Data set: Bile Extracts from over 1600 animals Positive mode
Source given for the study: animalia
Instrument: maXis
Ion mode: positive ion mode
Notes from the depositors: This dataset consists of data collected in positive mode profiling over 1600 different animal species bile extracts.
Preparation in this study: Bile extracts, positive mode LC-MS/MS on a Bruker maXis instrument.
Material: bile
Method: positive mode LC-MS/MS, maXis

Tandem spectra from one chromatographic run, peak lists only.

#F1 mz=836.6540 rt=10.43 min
over 50%: [836.661]
4 to 15%: [226.952, 355.068, 362.924]
up to 4%: [223.055, 216.919, 158.956, 669.539, 371.102, 225.041, 643.503, 218.915]

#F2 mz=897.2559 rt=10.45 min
over 50%: [897.253]
4 to 15%: [355.071, 356.068, 357.065, 299.061]
up to 4%: [359.028, 300.058, 361.023, 239.096, 167.049, 371.099, 430.087, 356.032, 301.055]

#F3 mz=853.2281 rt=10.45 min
over 50%: [853.227]
4 to 15%: [357.067, 355.068, 356.071, 359.029, 360.029, 299.059, 300.060]
up to 4%: [361.023, 372.100, 373.096, 371.092, 223.068, 287.009]

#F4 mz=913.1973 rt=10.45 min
over 50%: [913.190]
15 to 50%: [226.950, 158.963]
4 to 15%: [854.234, 355.067, 356.076, 299.064, 294.939, 853.238, 855.212, 224.063, 357.070, 357.017, 285.023]

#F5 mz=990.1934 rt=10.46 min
over 50%: [990.197, 854.228, 853.238]
15 to 50%: [855.221, 856.219]
4 to 15%: [857.218, 854.113, 226.947, 988.200, 167.059, 239.083, 836.669, 541.117, 111.059]

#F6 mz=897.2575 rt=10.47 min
over 50%: [897.255]
4 to 15%: [355.071, 356.069, 357.070, 299.062, 300.062, 359.029]
up to 4%: [361.027, 239.095, 360.024, 373.089, 167.055, 371.109, 301.052]

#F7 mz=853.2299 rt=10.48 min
over 50%: [853.229]
4 to 15%: [355.072, 360.033, 356.068, 357.067, 299.055, 300.064, 371.095, 372.102]
up to 4%: [359.031, 285.011, 432.085, 374.089, 361.017]

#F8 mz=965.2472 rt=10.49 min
over 50%: [897.255, 401.103, 898.264, 541.118, 899.260]
15 to 50%: [542.118, 467.100, 900.249, 475.117, 402.097, 327.085, 615.141, 476.119, 543.120]

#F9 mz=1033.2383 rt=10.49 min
over 50%: [897.255, 898.250, 899.259]
15 to 50%: [900.254]
4 to 15%: [901.263, 897.125, 898.127, 898.058, 901.100, 900.012, 226.955, 836.658, 158.944, 902.234]

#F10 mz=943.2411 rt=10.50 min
over 50%: [943.243]
4 to 15%: [237.074, 355.068, 356.071, 226.954, 299.054, 429.090, 357.069, 158.960, 300.067]
up to 4%: [239.071, 371.096, 361.026, 373.082]

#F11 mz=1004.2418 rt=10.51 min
over 50%: [1004.245]
15 to 50%: [868.688]
4 to 15%: [943.236, 869.687, 944.196, 226.946, 945.233, 944.246, 946.229, 854.211, 357.074, 294.945, 870.685, 299.064]

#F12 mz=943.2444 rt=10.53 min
over 50%: [943.244]
4 to 15%: [355.066, 237.078, 356.063, 359.028, 226.951, 357.066, 299.061, 300.064, 361.021, 373.094, 239.075, 225.044]
up to 4%: [431.078]

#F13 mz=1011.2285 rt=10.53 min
over 50%: [943.236, 944.248, 945.246, 447.088, 541.119]
15 to 50%: [542.122, 946.252, 448.088, 521.106, 226.953, 158.965, 1008.197, 467.099, 373.078]

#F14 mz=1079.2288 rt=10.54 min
over 50%: [943.252, 944.253, 945.244]
15 to 50%: [946.248, 226.949, 946.194]
4 to 15%: [944.137, 947.216, 430.908, 808.485, 943.112, 1076.223, 921.109, 945.061]

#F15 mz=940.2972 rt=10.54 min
over 50%: [355.070, 237.077, 299.061, 359.029]
15 to 50%: [868.677, 429.089, 356.063, 226.952, 371.099, 300.058, 223.064, 360.034, 869.695, 372.100]

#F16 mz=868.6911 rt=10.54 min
over 50%: [868.687]
4 to 15%: [226.952]
up to 4%: [158.959, 668.478, 294.937, 226.986, 426.841, 865.224]

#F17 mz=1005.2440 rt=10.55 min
over 50%: [1005.239, 1003.247]
15 to 50%: [868.698, 869.690, 226.954]
4 to 15%: [943.258, 945.248, 158.964, 944.250, 132.105, 870.721, 299.059, 871.703, 216.921]

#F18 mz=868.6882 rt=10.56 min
over 50%: [868.688]
4 to 15%: [226.946, 158.970]
up to 4%: [465.031, 135.009, 218.919, 837.007]

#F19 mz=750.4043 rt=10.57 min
over 50%: [709.386, 711.382, 710.380]
15 to 50%: [616.558, 712.382]
4 to 15%: [710.296, 617.554, 750.402, 709.226, 709.175, 679.551, 177.042, 693.356, 696.366]

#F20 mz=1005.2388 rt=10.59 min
over 50%: [1005.238, 1003.241]
15 to 50%: [868.678, 226.950, 869.699]
4 to 15%: [158.959, 870.699, 868.566, 1002.994, 1001.248, 669.545, 1002.227, 361.005, 944.233]

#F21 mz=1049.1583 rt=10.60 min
over 50%: [1049.160]
15 to 50%: [913.199, 226.949, 1047.264]
4 to 15%: [914.206, 915.195, 914.153, 915.145, 917.208, 916.165, 362.925, 916.212, 147.060, 515.838]

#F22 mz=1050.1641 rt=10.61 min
over 50%: [1050.162]
15 to 50%: [913.199, 914.198, 915.162]
4 to 15%: [1048.273, 915.206, 226.953, 914.147, 916.179, 1047.279, 1048.194, 294.934, 226.913, 913.068]

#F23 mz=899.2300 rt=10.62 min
over 50%: [899.237, 897.252]
15 to 50%: [355.076, 226.952, 158.969]
4 to 15%: [299.067, 356.063, 361.021, 357.079, 420.878, 167.050, 239.099, 226.039, 352.881]

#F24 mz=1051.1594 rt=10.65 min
over 50%: [1051.168, 1049.161]
15 to 50%: [226.953, 1049.072, 913.183, 1048.271]
4 to 15%: [914.194, 915.199, 916.170, 1047.261, 176.067, 1047.187, 167.054, 294.909]

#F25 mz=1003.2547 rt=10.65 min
over 50%: [868.677, 869.678]
15 to 50%: [226.950, 158.962, 355.064, 218.922, 870.688, 869.514, 216.912]
4 to 15%: [371.096, 504.090, 528.873, 415.040, 326.866]

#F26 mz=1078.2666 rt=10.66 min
over 50%: [1078.269]
4 to 15%: [226.950, 355.070, 943.253]
up to 4%: [356.064, 357.066, 373.084, 359.030, 371.097, 944.232, 945.236, 301.065, 430.091, 358.070]

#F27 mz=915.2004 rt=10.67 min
over 50%: [913.195, 915.196]
15 to 50%: [226.955]
4 to 15%: [913.065, 158.963, 855.234, 294.940, 307.094, 359.033, 158.937, 475.109]

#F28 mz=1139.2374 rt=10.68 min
over 50%: [1139.240, 1137.239]
15 to 50%: [1077.276, 541.128, 1078.285, 1078.217]
4 to 15%: [1137.093, 1079.243, 655.116, 1079.285, 868.691, 541.071, 1081.253, 1080.252]

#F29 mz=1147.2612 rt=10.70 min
over 50%: [541.123, 1078.270, 1077.273, 1079.274, 542.125]
15 to 50%: [543.120, 581.113, 1080.273, 615.144, 1081.273, 616.145, 467.104, 582.116, 617.140]

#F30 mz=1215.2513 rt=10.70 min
over 50%: [1077.274, 1078.273, 1079.274, 1080.276]
15 to 50%: [1081.272, 1082.281, 541.124]
4 to 15%: [615.144, 542.125, 581.106, 616.138, 582.110, 1079.030, 543.126]

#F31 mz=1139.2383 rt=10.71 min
over 50%: [1139.244, 1137.242, 1077.266]
15 to 50%: [1079.272, 1078.270, 541.115, 1080.256, 1079.216, 581.110, 467.098, 615.145, 1081.283, 615.120]
4 to 15%: [1081.229]

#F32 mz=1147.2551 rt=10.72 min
over 50%: [541.120, 1079.266, 1078.271, 542.121, 1077.270]
15 to 50%: [543.118, 1080.269, 581.112, 615.139, 467.101, 616.138, 1081.260, 582.117, 617.141]

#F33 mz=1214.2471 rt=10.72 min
over 50%: [1077.268, 1078.268, 1079.271, 1080.265]
15 to 50%: [1081.263]
4 to 15%: [541.123, 1082.265, 581.110, 542.123, 543.115, 1080.129, 1077.062, 1214.237, 1083.256]

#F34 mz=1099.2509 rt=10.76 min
over 50%: [541.118]
15 to 50%: [542.123, 615.139, 543.114, 467.098, 581.113, 616.144, 468.105]
4 to 15%: [582.116, 544.120, 689.166, 239.091, 617.135, 655.143]

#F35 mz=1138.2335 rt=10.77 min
over 50%: [1138.244]
15 to 50%: [1079.268, 1077.262, 1078.271]
4 to 15%: [1078.204, 1080.268, 1081.305, 299.065, 223.068, 239.097, 541.131, 507.071, 1135.188, 356.064]

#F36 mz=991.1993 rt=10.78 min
over 50%: [991.198, 989.195]
15 to 50%: [989.100]
4 to 15%: [988.241, 988.196, 852.665, 158.969, 987.231, 226.955, 850.628, 851.669, 226.045, 836.680, 355.984]

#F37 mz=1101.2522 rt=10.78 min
over 50%: [541.123, 542.122]
15 to 50%: [543.119, 615.146, 467.098, 616.139, 581.109, 617.135, 689.161, 468.103]
4 to 15%: [544.120, 582.107, 655.134, 507.096]

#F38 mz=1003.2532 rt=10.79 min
over 50%: [1003.242]
15 to 50%: [868.695, 869.704]
4 to 15%: [226.952, 869.628, 1001.267, 355.064, 1001.223, 167.058, 417.037, 150.051, 223.065, 239.092, 357.061]

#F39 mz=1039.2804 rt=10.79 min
over 50%: [299.062, 355.066]
15 to 50%: [239.096, 167.058, 225.041, 359.021, 356.075, 240.095, 415.031, 429.095]
4 to 15%: [300.068, 360.028, 226.953, 357.075]

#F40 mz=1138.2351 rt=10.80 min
over 50%: [1138.237]
4 to 15%: [1080.270, 1077.264, 355.046, 355.070, 1078.294, 1079.263, 1081.267, 581.114, 357.063, 1082.257, 868.694, 1077.156, 1004.245]

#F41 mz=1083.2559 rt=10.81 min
over 50%: [1080.266, 1079.269, 1081.264]
15 to 50%: [1078.262]
4 to 15%: [1083.272, 1080.103]
up to 4%: [1079.928, 1080.013, 1078.994, 1081.045, 1078.934, 1080.872, 1080.948, 357.066]

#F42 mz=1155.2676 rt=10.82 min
over 50%: [1155.257, 1153.278]
4 to 15%: [101.070, 1153.136, 541.110, 542.129, 544.120, 1084.272, 429.096, 1082.280, 1152.231, 1153.070, 467.109, 1083.253]

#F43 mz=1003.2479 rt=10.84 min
over 50%: [1003.242]
15 to 50%: [868.683, 226.949, 868.644, 239.086]
4 to 15%: [870.690, 1001.261, 300.063, 869.686, 225.045, 167.051, 299.049, 359.040, 362.936]

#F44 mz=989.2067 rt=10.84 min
over 50%: [850.677, 226.952, 851.681, 987.212]
15 to 50%: [852.684, 851.598, 294.942, 158.959, 227.948, 987.091]
4 to 15%: [985.279, 225.044, 852.600, 851.529]

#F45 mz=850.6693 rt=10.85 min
over 50%: [850.672]
4 to 15%: [158.960, 226.953]
up to 4%: [645.548, 670.603, 355.074, 484.298, 169.037, 225.038, 646.550, 646.505, 485.319]

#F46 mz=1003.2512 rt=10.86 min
over 50%: [1003.239]
15 to 50%: [226.951, 868.683]
4 to 15%: [239.080, 869.667, 158.965, 300.065, 241.094, 175.956, 850.691, 1001.283]
up to 4%: [359.034, 360.035, 360.973]

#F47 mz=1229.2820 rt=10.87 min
over 50%: [1229.289, 1227.291]
4 to 15%: [541.102, 239.097, 581.116, 1078.174, 359.017, 358.051, 285.038, 1137.114, 158.975, 226.951]
up to 4%: [1078.291]

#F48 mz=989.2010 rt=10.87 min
over 50%: [850.675, 989.201]
15 to 50%: [851.688, 226.951, 987.201, 852.676]
4 to 15%: [158.965, 850.498, 285.008, 362.930, 850.448, 854.708, 173.035, 267.949]

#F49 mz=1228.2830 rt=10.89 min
over 50%: [226.954, 655.131, 359.020, 355.066, 371.124, 374.081, 372.104, 1079.251, 173.031, 371.083, 541.127, 175.044]

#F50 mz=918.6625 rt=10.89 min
over 50%: [850.671, 851.673]
15 to 50%: [916.214, 915.223, 226.953, 852.676]
4 to 15%: [158.959, 914.209, 850.508, 851.509, 872.653, 852.588, 850.458]
up to 4%: [853.696]

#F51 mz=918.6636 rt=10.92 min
over 50%: [850.680, 851.674]
15 to 50%: [226.950, 916.200, 915.165, 852.675]
4 to 15%: [915.208, 851.577, 915.256, 917.158, 852.531, 914.182, 158.964]
up to 4%: [850.513]

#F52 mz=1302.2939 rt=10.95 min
over 50%: [1302.301]
15 to 50%: [541.104, 542.111, 615.142]
4 to 15%: [371.087, 356.073, 467.103, 581.122, 223.040, 544.101, 357.060, 1300.286, 508.089, 543.117]

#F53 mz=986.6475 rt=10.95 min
over 50%: [850.665, 851.680]
15 to 50%: [852.678, 226.945]
4 to 15%: [851.526, 853.698, 158.963, 872.668, 850.465, 294.944, 853.653, 111.136, 496.995, 223.040]

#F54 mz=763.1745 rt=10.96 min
over 50%: [763.172]
15 to 50%: [299.059]
4 to 15%: [167.054, 301.058, 300.061, 359.027, 361.027, 360.029, 239.094, 225.041]
up to 4%: [416.042, 241.086, 240.093, 285.010]

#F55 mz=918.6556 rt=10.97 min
over 50%: [850.672]
15 to 50%: [851.681, 226.947]
4 to 15%: [852.683, 915.187, 850.525, 916.200, 158.960, 915.130, 851.481]
up to 4%: [914.203, 872.619, 294.930, 226.918]

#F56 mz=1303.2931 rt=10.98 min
over 50%: [1303.302, 1301.300]
15 to 50%: [541.114]
4 to 15%: [581.095, 542.116, 615.137, 543.130, 467.093, 372.107, 677.114]
up to 4%: [583.110, 616.154, 695.303, 603.996]

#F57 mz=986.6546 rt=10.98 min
over 50%: [850.670]
15 to 50%: [851.674, 226.949, 852.673, 158.962]
4 to 15%: [850.511, 853.647, 852.560, 852.598, 850.406, 303.997]
up to 4%: [299.058, 873.612, 227.960]

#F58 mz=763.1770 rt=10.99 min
over 50%: [763.175]
4 to 15%: [299.059, 239.093, 359.029, 301.059, 300.061, 167.055, 361.026, 360.030]
up to 4%: [417.035, 225.041, 241.093, 356.065, 168.056]

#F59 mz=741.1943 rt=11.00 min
over 50%: [299.059, 167.054]
15 to 50%: [359.029, 225.041, 239.095, 415.034, 344.968]
4 to 15%: [301.048, 168.053, 671.570, 285.005, 200.944, 341.008, 300.057]

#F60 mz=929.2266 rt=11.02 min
over 50%: [929.227]
15 to 50%: [226.951]
4 to 15%: [158.956, 927.216, 239.082, 299.080, 926.569, 452.861, 217.087, 546.967, 236.994]

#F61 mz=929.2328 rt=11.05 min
over 50%: [929.229]
4 to 15%: [226.946, 135.006, 926.251, 239.102]
up to 4%: [226.909, 270.979, 175.035, 209.085, 170.013, 241.097, 535.959, 645.565, 435.098]

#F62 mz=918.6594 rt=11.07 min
over 50%: [850.674, 851.676]
15 to 50%: [226.951, 852.680]
4 to 15%: [915.148, 916.130, 916.198, 872.612, 850.461, 158.959, 851.461, 873.657, 914.213, 237.069]

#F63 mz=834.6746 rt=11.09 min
over 50%: [834.680]
15 to 50%: [226.952]
4 to 15%: [362.919, 237.082, 764.180, 237.062, 430.907, 763.169, 158.959, 764.125, 766.460, 226.048, 818.282]

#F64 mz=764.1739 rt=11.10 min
over 50%: [764.173]
15 to 50%: [629.536, 630.550, 299.061, 301.054, 629.490, 360.022, 226.951]
4 to 15%: [300.031, 300.056, 631.570, 167.051, 361.022, 356.069]

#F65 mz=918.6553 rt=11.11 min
over 50%: [850.667, 851.672]
15 to 50%: [852.679, 850.553]
4 to 15%: [226.948, 915.197, 158.958, 852.606, 850.493, 916.147, 243.936, 508.298, 355.072, 853.046]

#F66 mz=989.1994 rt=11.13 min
over 50%: [989.212, 987.203]
15 to 50%: [850.667, 851.676]
4 to 15%: [850.593, 375.064, 852.645, 374.082, 355.057, 357.066, 361.024, 299.064, 356.066, 986.996]

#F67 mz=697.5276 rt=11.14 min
over 50%: [629.545, 630.544]
15 to 50%: [631.559]
4 to 15%: [226.952, 325.190, 630.462, 311.273, 142.940, 405.031]

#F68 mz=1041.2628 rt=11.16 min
over 50%: [475.121, 971.271, 541.124, 973.272, 972.275, 974.278, 542.123, 476.126]
15 to 50%: [543.125, 401.097, 226.952, 467.094, 975.264, 477.125]

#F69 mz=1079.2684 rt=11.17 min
over 50%: [1079.265, 1077.264]
15 to 50%: [132.097]
4 to 15%: [299.071, 375.088, 1077.073, 135.004, 928.234, 929.256, 175.041, 221.071, 927.245, 971.238]
up to 4%: [344.033]

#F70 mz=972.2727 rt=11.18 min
over 50%: [972.275]
4 to 15%: [357.063, 355.069, 356.068, 226.949, 299.066, 359.032, 360.028, 431.087, 301.064, 361.027]
up to 4%: [167.056, 158.969, 372.099]

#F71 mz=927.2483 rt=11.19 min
over 50%: [927.249]
15 to 50%: [357.071, 355.060]
4 to 15%: [299.066, 356.077, 359.023, 372.109, 361.027, 360.032, 358.073, 373.089, 301.067, 431.072, 223.063]

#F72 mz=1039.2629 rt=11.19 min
over 50%: [971.276, 475.118, 972.273, 541.122, 973.273]
15 to 50%: [542.113, 974.276, 543.122, 549.148, 467.098, 615.140, 476.117, 401.101, 616.140]

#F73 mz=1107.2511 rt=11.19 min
over 50%: [971.276, 973.272, 972.263]
15 to 50%: [974.263, 226.952]
4 to 15%: [975.264, 973.109, 971.025, 971.093, 549.148, 475.116, 976.219, 550.139, 294.932]

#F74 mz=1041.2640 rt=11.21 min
over 50%: [971.274, 541.118, 475.119, 973.280, 972.278, 974.273]
15 to 50%: [542.129, 476.121, 543.120, 615.146, 467.091, 549.141, 401.103, 975.276]

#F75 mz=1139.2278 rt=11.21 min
over 50%: [1139.232, 1137.234]
4 to 15%: [971.278, 972.283, 1137.063, 541.119, 226.948, 971.188, 356.073, 374.096, 357.062, 302.037, 984.102, 973.267]

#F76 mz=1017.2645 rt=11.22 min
over 50%: [1017.260]
15 to 50%: [355.069, 237.080, 371.096]
4 to 15%: [356.071, 357.070, 882.704, 299.062, 359.024, 238.078, 373.080, 372.106, 357.033, 429.091]

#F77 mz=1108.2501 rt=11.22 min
over 50%: [972.271, 971.265, 973.277, 974.277]
15 to 50%: [971.188, 226.950, 975.264]
4 to 15%: [972.087, 976.278, 294.937, 976.199, 401.114, 974.035, 430.900]

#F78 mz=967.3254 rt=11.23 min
over 50%: [355.066, 299.061]
15 to 50%: [359.027, 356.067, 239.087, 371.093, 429.082, 167.055, 225.043, 300.066, 223.061, 360.030, 285.002, 373.078]

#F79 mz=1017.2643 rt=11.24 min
over 50%: [1017.266]
15 to 50%: [237.081, 355.065, 359.025]
4 to 15%: [356.074, 371.100, 357.062, 299.057, 360.033, 239.073, 223.066, 238.081, 372.102, 361.034]

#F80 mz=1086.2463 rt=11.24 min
over 50%: [1017.256, 1019.261, 1018.267, 521.111, 541.120]
15 to 50%: [1020.271, 447.094, 542.116, 1021.265, 543.116, 522.109, 467.101, 615.140, 596.120]

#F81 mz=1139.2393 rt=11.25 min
over 50%: [1139.224, 1137.240]
4 to 15%: [226.949, 1136.976, 447.913, 890.684, 868.676, 216.912, 1137.038, 429.089, 611.905]

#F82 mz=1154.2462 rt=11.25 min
over 50%: [1019.268, 1017.263, 1018.272, 1018.251, 1020.258]
15 to 50%: [1021.244, 1154.252]
4 to 15%: [1022.256, 226.953, 1022.164, 1017.016, 1023.272, 1019.059, 1021.148]

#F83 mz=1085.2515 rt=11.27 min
over 50%: [1019.262, 541.117, 1018.254, 1017.267, 521.110, 1020.253]
15 to 50%: [615.135, 522.109, 467.107, 542.125, 447.094, 1081.255, 595.127, 543.123]

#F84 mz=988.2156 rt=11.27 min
over 50%: [988.212]
15 to 50%: [851.660, 850.674, 226.946, 357.065, 299.057, 355.075]
4 to 15%: [356.073, 223.063, 360.029, 371.087, 852.693, 373.093, 285.006]

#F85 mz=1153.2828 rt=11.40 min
over 50%: [1153.287, 1151.290]
4 to 15%: [357.063, 355.071, 356.065, 431.083]
up to 4%: [1018.261, 373.090, 1017.260, 1151.028, 371.095, 1020.233, 361.017, 299.063]

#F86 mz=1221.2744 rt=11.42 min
over 50%: [541.120]
15 to 50%: [542.118, 655.132, 1153.291, 615.141, 1152.288, 543.122, 1151.289, 467.101, 1154.289, 616.141, 656.135, 1155.278, 657.131]

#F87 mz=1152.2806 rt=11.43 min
over 50%: [1152.280]
4 to 15%: [355.066, 356.065, 357.066, 371.099]
up to 4%: [299.060, 359.027, 373.095, 431.084, 372.098, 429.091, 300.061, 360.024, 430.083]

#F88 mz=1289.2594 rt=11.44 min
over 50%: [1153.281, 1152.286, 1151.277, 1154.283]
15 to 50%: [1155.276]
4 to 15%: [1156.290, 1152.149, 541.116, 1289.256, 655.123, 542.127, 615.136, 543.121, 657.142]

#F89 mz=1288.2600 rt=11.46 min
over 50%: [1153.282, 1152.283, 1151.281, 1154.288]
15 to 50%: [1155.283, 541.123]
4 to 15%: [1156.272, 1152.068, 542.116, 1153.094, 615.146, 1157.273, 655.114, 1151.049]

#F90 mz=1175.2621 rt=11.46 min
over 50%: [541.114, 542.119, 467.100]
15 to 50%: [615.139, 543.121, 617.134, 656.130, 655.133, 616.110, 615.083, 616.145, 468.090, 544.117]
4 to 15%: [469.091]

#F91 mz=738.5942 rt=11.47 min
over 50%: [670.608]
15 to 50%: [671.619]
4 to 15%: [670.493, 672.614, 671.510, 671.468, 239.100, 674.579, 673.613]
